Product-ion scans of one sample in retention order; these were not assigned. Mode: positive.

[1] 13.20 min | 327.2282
(81.0709,9)
(95.0826,8)
(106.0806,9)
(109.1052,10)
(111.0782,10)
(117.0925,10)
(121.1038,8)
(124.0943,11)
(135.1202,9)
(136.0450,11)
(147.1140,9)
(149.1294,9)
(151.1116,9)
(158.1532,11)
(159.1361,9)
(161.1327,15)
(172.1682,12)
(186.2185,10)
(191.0368,8)
(202.0826,9)
(202.8576,9)
(215.8927,11)
(225.1054,8)
(225.1682,9)
(233.9029,11)
(241.0964,11)
(243.8816,8)
(256.2613,26)
(257.2590,15)
(274.2765,8)
(284.1072,11)
(285.2798,10)
(287.3024,10)
(325.2130,13)
(325.2540,9)
(327.2270,100)

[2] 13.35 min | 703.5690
(61.9640,5)
(124.9982,8)
(132.0977,6)
(137.1366,7)
(154.0875,7)
(175.1317,6)
(184.0735,100)
(185.0728,20)
(233.1991,5)
(237.1098,7)
(247.0242,6)
(247.2054,7)
(267.0754,6)
(269.8078,5)
(295.1036,5)
(328.2252,5)
(351.2003,6)
(355.1712,6)
(360.3294,6)
(373.2278,5)
(373.2686,7)
(373.2955,5)
(374.8679,5)
(389.9175,7)
(413.3383,7)
(421.3214,5)
(421.4398,6)
(455.0348,5)
(461.0675,5)
(496.8453,5)
(508.2973,6)
(525.9844,5)
(580.3289,6)
(593.2474,9)
(639.3583,6)
(644.0109,7)

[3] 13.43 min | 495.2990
(115.9639,13)
(154.0210,14)
(164.0745,15)
(187.1256,14)
(191.0121,16)
(205.0178,14)
(209.8790,17)
(213.0121,16)
(222.9544,15)
(225.0398,15)
(248.2412,17)
(258.9209,17)
(259.0963,18)
(264.0793,14)
(267.0529,14)
(272.1374,13)
(280.7035,16)
(295.1312,15)
(298.9621,13)
(318.8015,16)
(319.7853,16)
(323.2211,13)
(324.1259,14)
(332.9890,14)
(334.9979,15)
(335.1325,14)
(343.8268,14)
(367.0925,14)
(368.1635,14)
(373.6953,14)
(376.0468,14)
(395.0963,13)
(446.3759,14)
(493.2722,26)
(493.3561,16)
(495.2947,100)

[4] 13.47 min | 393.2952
(98.9630,5)
(117.0559,6)
(125.9902,5)
(126.9828,5)
(136.0402,5)
(140.0006,6)
(140.0312,5)
(140.9878,7)
(142.0495,5)
(148.9956,5)
(149.0226,100)
(150.0253,8)
(165.0562,5)
(167.0296,11)
(173.0101,7)
(174.9919,15)
(176.1064,5)
(179.0066,6)
(183.0153,5)
(187.0277,6)
(189.0025,7)
(195.0662,5)
(196.0715,5)
(199.0270,6)
(202.1277,5)
(211.0323,5)
(217.1251,5)
(229.0561,5)
(282.2774,5)
(287.2349,5)
(313.1664,5)
(331.2320,5)
(347.2152,5)
(349.2272,6)
(391.2758,6)
(393.2995,16)

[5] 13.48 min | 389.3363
(57.0837,7)
(100.8863,7)
(108.0489,7)
(121.0289,6)
(126.9604,7)
(133.0292,8)
(149.0229,100)
(149.0497,7)
(150.0264,12)
(156.1174,6)
(158.1406,8)
(163.0271,8)
(167.0301,6)
(185.8850,7)
(198.8965,6)
(201.0468,8)
(203.0472,7)
(204.9693,7)
(232.9867,6)
(240.0974,6)
(268.7804,6)
(279.1436,6)
(280.1574,8)
(283.1163,8)
(316.2970,7)
(336.1301,6)
(342.3061,7)
(345.2028,7)
(346.2488,7)
(355.2606,7)
(386.2056,6)
(387.1542,6)
(387.2141,11)
(387.2439,6)
(387.4214,7)
(389.3340,19)

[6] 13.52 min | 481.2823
(106.0683,6)
(107.0861,5)
(139.1716,5)
(154.0554,8)
(158.9943,7)
(160.1190,6)
(162.9104,5)
(165.1608,6)
(175.1106,6)
(179.0013,5)
(213.1164,7)
(219.1713,5)
(233.1960,8)
(252.9008,5)
(254.0338,5)
(266.1018,6)
(277.1147,5)
(282.8988,5)
(285.2205,6)
(292.9890,7)
(310.1932,5)
(313.2042,7)
(314.9656,6)
(328.1892,7)
(330.1547,7)
(331.1957,5)
(343.2224,5)
(355.3024,5)
(357.7833,6)
(369.3044,5)
(372.8232,5)
(415.8719,6)
(441.0455,6)
(478.3586,7)
(479.2663,6)
(481.2822,100)

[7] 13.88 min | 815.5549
(117.0922,10)
(157.1026,20)
(158.1231,12)
(177.1181,12)
(186.1127,13)
(190.8967,10)
(217.0695,12)
(255.1502,10)
(258.8178,10)
(273.1813,11)
(286.8510,12)
(311.1357,14)
(374.1140,11)
(385.9243,10)
(389.2271,12)
(389.2624,14)
(411.1066,9)
(440.7576,10)
(446.8714,10)
(447.2932,13)
(448.3559,11)
(473.1258,15)
(503.3308,11)
(505.3362,21)
(563.3486,14)
(563.3932,19)
(576.8912,12)
(615.1404,11)
(621.4025,11)
(679.4677,18)
(693.3889,10)
(700.4993,12)
(778.3935,13)
(812.7939,15)
(813.1849,11)
(815.5574,100)

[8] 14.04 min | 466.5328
(96.0443,10)
(118.9705,15)
(155.0043,9)
(158.9840,9)
(158.9925,8)
(191.0176,12)
(195.0718,9)
(201.0300,11)
(202.9963,8)
(213.0382,8)
(213.1601,9)
(214.2497,8)
(251.1150,10)
(255.9097,8)
(269.1195,11)
(271.3021,8)
(279.0839,9)
(292.8476,9)
(300.1412,9)
(313.0602,12)
(326.1724,10)
(327.2322,9)
(334.1470,9)
(349.1696,8)
(352.2501,10)
(359.1910,10)
(361.2093,12)
(367.1953,8)
(380.2560,9)
(383.1764,11)
(423.1678,8)
(429.2947,10)
(431.1913,9)
(452.6932,11)
(464.4130,15)
(466.5301,100)

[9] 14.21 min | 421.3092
(108.1296,11)
(115.9618,9)
(127.9726,9)
(139.9960,11)
(164.9925,10)
(170.9951,15)
(171.0133,8)
(171.1381,9)
(172.1146,9)
(174.9924,11)
(175.9957,11)
(179.1823,13)
(181.0577,9)
(215.0490,10)
(216.9203,11)
(220.1231,10)
(230.0049,9)
(233.1143,10)
(259.0803,10)
(271.1190,20)
(284.1710,9)
(286.9051,11)
(287.1644,8)
(309.1789,9)
(310.1809,11)
(341.2003,8)
(365.2493,14)
(375.1685,8)
(375.2417,13)
(378.2511,8)
(382.1462,10)
(387.2418,9)
(387.3239,9)
(395.2387,9)
(419.2628,10)
(421.3086,100)

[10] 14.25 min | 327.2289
(95.0865,4)
(115.9810,6)
(116.9721,5)
(124.0855,5)
(128.0219,5)
(147.0803,5)
(148.0865,6)
(162.9105,5)
(187.8687,5)
(189.0202,5)
(190.0930,6)
(196.0560,5)
(210.8885,8)
(211.1249,5)
(215.8919,6)
(216.8983,5)
(217.8865,5)
(220.8777,5)
(223.8696,5)
(226.9823,4)
(228.2388,5)
(230.8577,8)
(231.8673,5)
(232.8604,6)
(233.8947,13)
(245.8743,7)
(252.9232,5)
(255.1759,5)
(256.2599,5)
(256.8909,5)
(257.1579,5)
(258.8820,6)
(325.1132,5)
(325.2144,8)
(325.2592,5)
(327.2292,100)

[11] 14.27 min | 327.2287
(95.0924,7)
(111.0679,7)
(115.9634,12)
(116.9722,8)
(124.0855,7)
(144.0825,7)
(149.0492,8)
(158.9706,7)
(165.1115,7)
(186.2177,11)
(189.0340,8)
(189.1269,8)
(193.8841,7)
(204.8615,9)
(210.8796,12)
(212.8772,10)
(217.0347,8)
(217.8994,7)
(219.8903,8)
(228.8931,11)
(230.1418,8)
(230.8645,10)
(232.8880,7)
(235.8911,7)
(243.8851,7)
(245.1257,7)
(245.8803,10)
(247.8741,7)
(253.9149,9)
(256.2607,10)
(256.9031,8)
(257.8949,7)
(261.8947,15)
(275.9286,7)
(282.6954,8)
(327.2289,100)

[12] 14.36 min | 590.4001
(117.0881,12)
(147.9977,14)
(174.0759,14)
(177.1022,14)
(181.9467,11)
(184.8856,16)
(190.9007,16)
(194.1234,13)
(300.1446,12)
(311.1428,11)
(327.0956,11)
(331.2320,15)
(343.3182,12)
(374.2252,12)
(382.9468,12)
(389.2546,13)
(400.0941,15)
(409.1703,14)
(410.9132,11)
(419.2636,11)
(443.2274,15)
(447.2245,14)
(447.2993,12)
(472.2831,11)
(489.4254,11)
(539.2833,16)
(563.3979,13)
(584.9014,12)
(587.4484,20)
(588.4564,18)
(590.3965,100)

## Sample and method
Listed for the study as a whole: Homo sapiens, Rattus norvegicus
MS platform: maXis
Preparation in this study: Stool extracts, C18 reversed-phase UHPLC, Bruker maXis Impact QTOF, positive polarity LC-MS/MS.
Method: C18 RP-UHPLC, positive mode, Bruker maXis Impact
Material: stool
Dataset: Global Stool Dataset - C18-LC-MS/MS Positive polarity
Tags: Stool
Repository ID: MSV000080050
